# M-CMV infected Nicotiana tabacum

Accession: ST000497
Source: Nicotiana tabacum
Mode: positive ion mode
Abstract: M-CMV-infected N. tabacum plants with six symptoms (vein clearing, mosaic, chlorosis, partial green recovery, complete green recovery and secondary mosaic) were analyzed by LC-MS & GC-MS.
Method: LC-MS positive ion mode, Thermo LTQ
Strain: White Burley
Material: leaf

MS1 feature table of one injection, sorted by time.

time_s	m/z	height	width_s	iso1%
302	272.4	9.1e4	3	22
302	368.2	8.7e4	2	-
302	361.4	8.0e4	3	-
302	96.1	3.1e5	6	-
302	318.4	2.6e5	2	19
303	317.3	6.8e5	2	-
303	311.3	2.2e5	2	-
303	357.4	1.8e5	2	-
303	352.2	1.4e5	2	-
303	384.3	1.1e5	2	29
303	284.5	1.2e6	2	22
303	330.5	7.3e5	2	20
303	374.6	3.9e5	2	27
303	990.9	9.3e4	2	55
303	483.4	8.8e4	2	39
303	418.6	8.7e4	2	39
303	478.3	6.6e4	2	44
303	329.4	9.7e4	2	-
304	328.2	2.0e5	2	-
304	302.4	1.0e5	2	-
304	321.3	7.8e4	2	-
304	643.5	7.4e4	2	19
304	356.5	1.4e5	2	-
304	333.4	1.2e5	5	-
304	400.5	6.8e4	2	-
305	275.2	1.3e5	2	27
305	631.4	2.2e5	2	30
305	344.4	8.2e4	2	-
306	297.4	8.4e4	2	-
306	359.4	6.7e4	3	-
306	350.3	6.5e4	2	-
307	358.5	1.6e5	2	-
307	312.5	8.7e4	2	-
307	332.2	3.8e5	2	-
307	337.3	2.3e5	2	-
307	345.4	1.5e5	3	-
308	294.2	8.1e4	2	-
308	432.2	2.2e6	2	23
308	437.4	4.0e5	2	26
308	248.1	1.3e5	2	-
308	852.1	7.9e4	2	23
308	845.8	7.6e4	2	-
308	303.3	1.9e5	2	-
308	657.5	1.5e5	2	36
308	343.4	1.5e5	2	-
308	330.2	1.3e5	2	-
308	305.3	1.3e5	3	28
308	652.2	1.3e5	2	36
308	673.5	6.9e4	2	37
308	338.2	6.5e4	3	-
309	335.3	1.7e5	2	29
309	352.2	1.7e5	2	-
309	357.5	1.3e5	2	-
309	612.3	1.1e5	2	30
309	617.5	8.0e4	2	30
310	640.2	1.3e6	2	27
310	645.5	1.0e6	2	33
310	712.9	6.9e4	3	40
310	86.8	2.0e5	46	-
311	328.2	1.7e5	3	-
311	468.7	8.4e4	2	43
312	687.5	3.0e5	2	35
312	96.1	2.4e5	11	-
312	591.6	2.2e5	1	39
312	244.1	1.1e5	2	20
313	682.3	1.0e5	3	44
313	299.4	4.8e5	2	21
313	317.3	1.6e5	2	29
313	287.3	1.1e5	2	-
313	352.3	8.1e4	2	-
313	357.4	7.2e4	2	-
314	654.2	1.7e6	2	32
314	659.5	1.4e6	2	31
314	727.1	7.0e4	2	42
314	324.4	7.0e6	2	25
314	346.5	9.8e5	2	23
314	647.3	5.4e5	2	40
314	377.6	1.9e5	2	-
314	646.1	1.6e5	3	-
314	669.6	1.5e5	2	53
315	323.5	1.2e6	2	-
315	345.4	2.3e5	3	-
315	668.8	1.6e5	2	-
315	322.5	1.3e5	2	-
315	376.9	7.2e4	3	-
315	296.3	1.8e5	2	18
315	330.3	8.1e4	2	-
315	343.4	7.3e4	2	-
316	235.3	1.3e5	2	20
316	729.5	6.6e4	2	38
316	701.5	2.7e5	2	39
316	696.3	1.1e5	2	33
316	340.2	3.5e5	1	20
316	671.6	1.2e5	2	30
317	338.5	1.0e5	4	-
317	249.3	1.0e5	1	18
318	360.2	2.6e5	2	25
318	365.4	1.5e5	2	22
318	359.7	8.5e4	2	-
319	255.3	4.4e5	2	18
